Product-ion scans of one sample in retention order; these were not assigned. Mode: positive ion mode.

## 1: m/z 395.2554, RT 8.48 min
m=93.0728;h=1 m=114.1494;h=1 m=172.1169;h=1 m=200.9555;h=1
m=201.1662;h=1 m=221.2044;h=1 m=267.2137;h=1 m=275.2360;h=1
m=320.1855;h=1 m=330.1970;h=1 m=338.7930;h=1 m=348.1304;h=1
m=362.1927;h=1 m=363.1667;h=1 m=371.1164;h=1 m=388.7399;h=1
m=393.2375;h=19 m=395.2556;h=100

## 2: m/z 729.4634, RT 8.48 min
m=116.0507;h=6 m=118.9744;h=3 m=172.1145;h=32 m=173.1201;h=9
m=174.1067;h=4 m=369.2391;h=18 m=370.2436;h=14 m=382.1753;h=4
m=383.1718;h=4 m=383.2158;h=100 m=384.2180;h=33 m=385.2158;h=13
m=387.2478;h=5 m=389.2580;h=4 m=395.2575;h=7 m=424.9263;h=4
m=627.3954;h=3 m=727.4601;h=10

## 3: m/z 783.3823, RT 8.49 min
m=116.0528;h=19 m=156.1386;h=26 m=157.1379;h=13 m=172.1155;h=48
m=217.0353;h=7 m=218.0637;h=8 m=226.9543;h=8 m=352.1088;h=8
m=383.2138;h=23 m=395.2543;h=16 m=422.1213;h=12 m=423.1557;h=100
m=424.1603;h=22 m=425.1537;h=40 m=439.1340;h=15 m=441.1315;h=8
m=471.1000;h=11 m=783.3826;h=89

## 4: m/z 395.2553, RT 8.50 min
m=156.0678;h=2 m=191.0937;h=2 m=199.0953;h=2 m=210.1097;h=2
m=263.1665;h=2 m=285.1351;h=2 m=289.1815;h=3 m=296.1293;h=3
m=305.2177;h=3 m=317.3329;h=2 m=357.3730;h=2 m=393.1817;h=2
m=393.2088;h=15 m=393.2448;h=3 m=395.2550;h=100

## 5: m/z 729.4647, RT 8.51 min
m=116.0517;h=9 m=172.1149;h=43 m=173.1179;h=4 m=249.0194;h=2
m=288.9244;h=2 m=340.3149;h=2 m=369.2387;h=24 m=370.2424;h=2
m=371.2540;h=20 m=372.2623;h=7 m=383.0972;h=2 m=383.2165;h=100
m=384.2181;h=24 m=385.2120;h=8 m=397.2728;h=2 m=409.2686;h=2
m=725.9930;h=2 m=727.4545;h=3

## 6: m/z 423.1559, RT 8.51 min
m=105.0702;h=8 m=116.0538;h=5 m=135.0784;h=4 m=165.0867;h=4
m=172.1161;h=33 m=207.0949;h=4 m=209.1561;h=5 m=223.1325;h=5
m=255.1199;h=4 m=288.9237;h=5 m=290.8691;h=4 m=301.8652;h=4
m=318.3475;h=4 m=357.1962;h=4 m=383.2166;h=100 m=384.2179;h=29
m=385.2150;h=17 m=421.2372;h=4

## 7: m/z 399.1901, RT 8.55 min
m=116.0559;h=58 m=157.1162;h=54 m=164.0937;h=53 m=172.1121;h=83
m=249.0665;h=58 m=262.9019;h=42 m=282.3062;h=53 m=307.8586;h=45
m=317.8826;h=42 m=322.2444;h=59 m=357.1925;h=52 m=357.2865;h=43
m=362.1930;h=52 m=380.1411;h=44 m=396.2010;h=43 m=396.2609;h=51
m=397.1641;h=43 m=397.2647;h=100

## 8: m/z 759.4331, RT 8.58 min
m=116.0568;h=8 m=226.9467;h=10 m=265.9702;h=6 m=285.3336;h=5
m=307.8692;h=6 m=351.2865;h=5 m=379.2224;h=5 m=383.2144;h=6
m=383.2520;h=5 m=399.2104;h=100 m=400.2114;h=30 m=401.2079;h=13
m=402.2042;h=8 m=415.1783;h=5 m=540.7888;h=5 m=627.9745;h=5
m=658.3884;h=5 m=741.8858;h=6

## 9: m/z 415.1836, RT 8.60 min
m=161.0947;h=11 m=163.1165;h=11 m=182.0973;h=10 m=190.8520;h=9
m=214.1530;h=9 m=218.1288;h=9 m=223.1387;h=17 m=237.9048;h=9
m=258.2766;h=10 m=281.9088;h=12 m=299.1955;h=9 m=335.2501;h=10
m=347.2602;h=18 m=359.2191;h=8 m=397.2733;h=9 m=400.2098;h=11
m=412.2313;h=9 m=415.1859;h=100

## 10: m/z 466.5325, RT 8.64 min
m=132.9570;h=3 m=135.0832;h=3 m=149.0927;h=3 m=161.0569;h=4
m=170.0844;h=3 m=172.1121;h=4 m=213.0335;h=3 m=283.1733;h=3
m=354.7190;h=4 m=395.2494;h=3 m=399.2112;h=24 m=401.2072;h=4
m=403.2971;h=3 m=421.1945;h=3 m=426.2985;h=4 m=463.3020;h=4
m=464.3148;h=5 m=466.5346;h=100

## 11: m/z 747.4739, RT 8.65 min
m=156.1330;h=4 m=165.0129;h=4 m=200.9560;h=4 m=355.9419;h=4
m=357.2082;h=4 m=360.8920;h=5 m=367.2441;h=5 m=371.2504;h=9
m=395.2529;h=4 m=399.2110;h=100 m=400.2126;h=28 m=401.2075;h=24
m=402.2274;h=4 m=415.1783;h=6 m=418.1616;h=5 m=444.7819;h=4
m=563.3807;h=4 m=745.4302;h=5

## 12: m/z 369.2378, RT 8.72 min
m=76.9458;h=12 m=135.0834;h=14 m=163.0761;h=11 m=208.1048;h=8
m=229.0725;h=8 m=230.9013;h=13 m=270.0195;h=9 m=271.3257;h=10
m=272.0900;h=8 m=288.0331;h=9 m=299.2408;h=8 m=301.2104;h=37
m=302.2085;h=9 m=303.2229;h=8 m=321.1239;h=8 m=329.2479;h=8
m=367.2221;h=6 m=369.2418;h=100

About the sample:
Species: Cyanobacteria
Instrument: maXis
Preparation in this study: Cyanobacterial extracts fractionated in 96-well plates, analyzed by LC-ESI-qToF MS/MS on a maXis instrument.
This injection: method: LC-ESI-qToF MS/MS, maXis
Dataset: Cyanobacteria
